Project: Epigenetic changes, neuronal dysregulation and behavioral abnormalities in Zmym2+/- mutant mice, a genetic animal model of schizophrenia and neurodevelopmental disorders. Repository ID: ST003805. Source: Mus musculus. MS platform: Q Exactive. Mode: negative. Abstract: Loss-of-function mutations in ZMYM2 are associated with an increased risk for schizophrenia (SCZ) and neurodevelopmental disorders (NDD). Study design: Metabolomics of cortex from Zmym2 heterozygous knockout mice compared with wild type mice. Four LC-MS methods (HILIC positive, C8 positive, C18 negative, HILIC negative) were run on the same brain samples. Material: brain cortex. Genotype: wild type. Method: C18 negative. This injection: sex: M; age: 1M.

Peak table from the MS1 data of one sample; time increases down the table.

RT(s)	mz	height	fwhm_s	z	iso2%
366	117.929	6.2e5	274	-	-
366	103.920	5.1e5	1	-	-
366	146.962	3.5e5	5	-	-
368	109.004	5.5e5	3	-	-
370	98.956	7.3e5	2	-	-
371	140.986	7.0e5	3	-	-
371	103.920	5.3e5	5	-	-
373	98.956	7.9e5	6	-	-
373	87.925	6.2e5	5	-	-
373	201.113	6.6e5	3	-	-
374	146.962	3.3e5	2	-	-
374	103.920	5.4e5	5	-	-
374	122.976	8.7e5	2	-	-
374	146.962	3.7e5	5	-	-
375	117.019	3.8e5	17	-	-
376	88.988	8.4e5	7	-	-
376	140.986	7.1e5	1	-	-
377	122.976	8.5e5	6	-	-
377	109.004	7.0e5	2	-	-
377	87.925	6.3e5	3	-	-
379	103.920	5.0e5	3	-	-
380	140.986	6.8e5	3	-	-
380	146.962	3.4e5	3	-	-
380	88.988	8.4e5	4	-	-
380	109.004	7.4e5	2	-	-
381	103.920	5.2e5	2	-	-
383	122.976	8.6e5	2	-	-
383	109.004	7.4e5	3	-	-
383	98.956	7.8e5	9	-	-
383	103.920	5.2e5	7	-	-
386	146.962	3.3e5	3	-	-
387	98.956	7.3e5	1	-	-
388	109.004	7.9e5	1	-	-
388	87.925	6.4e5	11	-	-
388	146.962	3.3e5	4	-	-
389	88.988	6.8e5	1	-	-
389	109.004	7.9e5	3	-	-
389	98.956	7.0e5	3	-	-
390	122.976	8.3e5	4	-	-
390	89.024	1.9e6	56	-	-
390	87.925	6.1e5	2	-	-
392	146.962	3.7e5	2	-	-
393	87.925	6.7e5	4	-	-
393	88.988	8.4e5	6	-	-
393	109.004	8.4e5	3	-	-
394	112.986	1.2e6	7	-	-
394	109.004	8.9e5	2	-	-
394	98.956	7.7e5	5	-	-
394	140.986	7.4e5	8	-	-
394	103.920	5.6e5	7	-	-
394	138.970	4.3e5	5	-	-
394	146.962	3.6e5	6	-	-
396	87.925	5.8e5	1	-	-
398	112.986	1.3e6	7	-	-
398	109.004	9.9e5	3	-	-
398	122.976	9.8e5	9	1	-
398	88.988	8.2e5	2	-	-
398	87.925	6.8e5	2	-	-
398	103.920	5.6e5	2	-	-
398	243.899	5.0e5	130	-	-
398	138.970	4.0e5	19	-	-
398	143.915	3.5e5	502	-	-
400	122.976	8.2e5	1	1	-
400	117.929	6.0e5	23	-	-
401	98.956	7.0e5	2	-	-
401	122.976	8.4e5	4	1	-
401	146.962	3.5e5	3	-	-
402	109.004	8.2e5	4	-	-
402	146.962	3.2e5	1	-	-
403	98.956	6.9e5	2	-	-
403	117.929	5.8e5	2	-	-
404	98.956	6.9e5	1	-	-
405	122.976	9.0e5	2	1	-
405	87.925	6.5e5	10	-	-
405	98.956	7.3e5	3	-	-
405	88.988	7.7e5	9	-	-
405	129.976	5.6e5	73	-	-
405	146.962	3.4e5	3	-	-
406	146.962	3.2e5	1	-	-
407	122.976	8.6e5	1	-	-
407	112.986	1.2e6	2	-	-
407	103.920	5.9e5	4	-	-
408	122.976	8.7e5	1	-	-
408	109.004	1.0e6	7	-	-
408	187.905	6.1e5	547	-	-
410	109.004	8.2e5	2	-	-
411	146.962	3.4e5	5	-	-
412	103.920	5.3e5	4	-	-
412	109.004	8.8e5	2	-	-
412	122.976	8.8e5	1	-	-
414	109.004	8.4e5	1	-	-
414	146.962	3.4e5	2	-	-
414	88.988	7.6e5	7	-	-
414	98.956	7.2e5	7	-	-
414	122.976	9.4e5	3	-	-
414	255.072	6.7e5	7	-	-
415	117.929	6.5e5	10	-	-
415	109.004	9.9e5	2	-	-
415	103.920	4.9e5	3	-	-
415	140.986	6.8e5	1	-	-
417	122.976	1.0e6	4	-	-
417	88.988	6.6e5	2	-	-
417	117.929	6.4e5	2	-	-
417	117.019	4.0e5	43	-	-
417	146.962	3.6e5	3	-	-
417	196.976	2.9e6	651	-	-
417	180.981	1.9e6	614	1	5
417	109.004	1.0e6	2	-	-
418	87.925	6.5e5	14	-	-
419	109.004	1.0e6	2	-	-
419	122.976	9.9e5	3	-	-
419	140.986	7.1e5	4	-	-
419	98.956	7.1e5	12	-	-
419	88.988	6.9e5	2	-	-
420	109.004	9.9e5	1	-	-
420	88.988	7.2e5	3	-	-
420	140.986	7.1e5	2	-	-
420	103.920	4.7e5	8	-	-
421	134.895	3.5e5	134	-	-
421	109.004	9.4e5	2	-	-
422	117.929	6.1e5	4	-	-
422	109.004	9.7e5	3	-	-
422	122.976	9.2e5	2	-	-
423	140.986	6.8e5	6	-	-
424	88.988	7.3e5	1	-	-
425	138.970	4.2e5	10	-	-
425	109.004	1.1e6	2	-	-
426	88.988	7.4e5	2	-	-
427	109.004	9.7e5	1	-	-
427	87.925	6.5e5	5	-	-
428	112.986	1.2e6	20	-	-
428	88.988	7.5e5	2	-	-
428	89.024	1.8e6	23	-	-
428	109.004	1.0e6	3	-	-
428	140.986	6.6e5	2	-	-
430	103.920	4.5e5	1	-	-
431	87.925	6.0e5	1	-	-
431	215.129	4.7e5	13	1	-
431	146.962	3.4e5	5	-	-
432	98.956	7.3e5	7	-	-
435	122.976	9.2e5	3	-	-
435	109.004	1.1e6	5	-	-
435	88.988	6.4e5	2	-	-
436	109.004	1.0e6	1	-	-
436	140.986	5.6e5	2	-	-
437	88.988	7.8e5	2	-	-
437	140.986	6.5e5	7	-	-
438	109.004	1.2e6	2	-	-
438	122.976	9.9e5	2	-	-
438	98.956	7.5e5	6	-	-
438	87.925	6.9e5	10	-	-
438	129.976	5.7e5	32	-	-
438	150.963	3.4e5	171	-	-
438	122.976	9.9e5	2	-	-
438	88.988	7.1e5	2	-	-
439	146.962	3.4e5	4	-	-
439	405.010	7.9e5	29	-	-
440	265.071	5.3e5	51	-	-
440	109.004	1.1e6	1	-	-
440	112.986	1.3e6	5	1	-
440	146.962	3.6e5	2	-	-
440	88.988	6.8e5	2	-	-
440	117.929	6.5e5	15	-	-
440	103.920	4.8e5	6	-	-
440	138.970	4.0e5	54	-	-
441	88.988	7.2e5	1	-	-
443	122.976	9.4e5	3	-	-
443	98.956	7.4e5	2	-	-
443	140.986	6.7e5	3	-	-
443	87.925	6.3e5	3	-	-
443	146.962	3.4e5	2	-	-
444	88.988	7.2e5	2	-	-
444	117.929	6.7e5	3	-	-
445	98.956	7.2e5	2	-	-
445	122.976	1.0e6	4	-	-
445	140.986	6.5e5	3	-	-
445	514.283	4.4e5	3	1	-
446	87.925	5.7e5	3	-	-
446	146.962	3.4e5	6	-	-
446	98.956	6.8e5	3	-	-
446	88.988	6.7e5	4	-	-
449	87.925	6.2e5	1	-	-
449	88.988	7.3e5	2	-	-
449	242.176	3.0e6	5	1	1
449	98.956	7.0e5	2	-	-
450	122.976	9.4e5	3	-	-
450	112.986	1.3e6	17	-	-
450	117.929	7.0e5	6	-	-
450	140.986	6.3e5	1	-	-
454	140.986	6.1e5	6	-	-
454	87.925	6.1e5	13	-	-
456	146.962	3.1e5	2	-	-
457	122.976	9.0e5	3	-	-
457	117.929	6.8e5	9	-	-
457	150.963	3.6e5	18	-	-
457	146.962	3.2e5	2	-	-
458	98.956	6.8e5	1	-	-
459	122.976	9.3e5	3	-	-
459	88.988	7.3e5	6	-	-
460	89.024	1.7e6	138	-	-
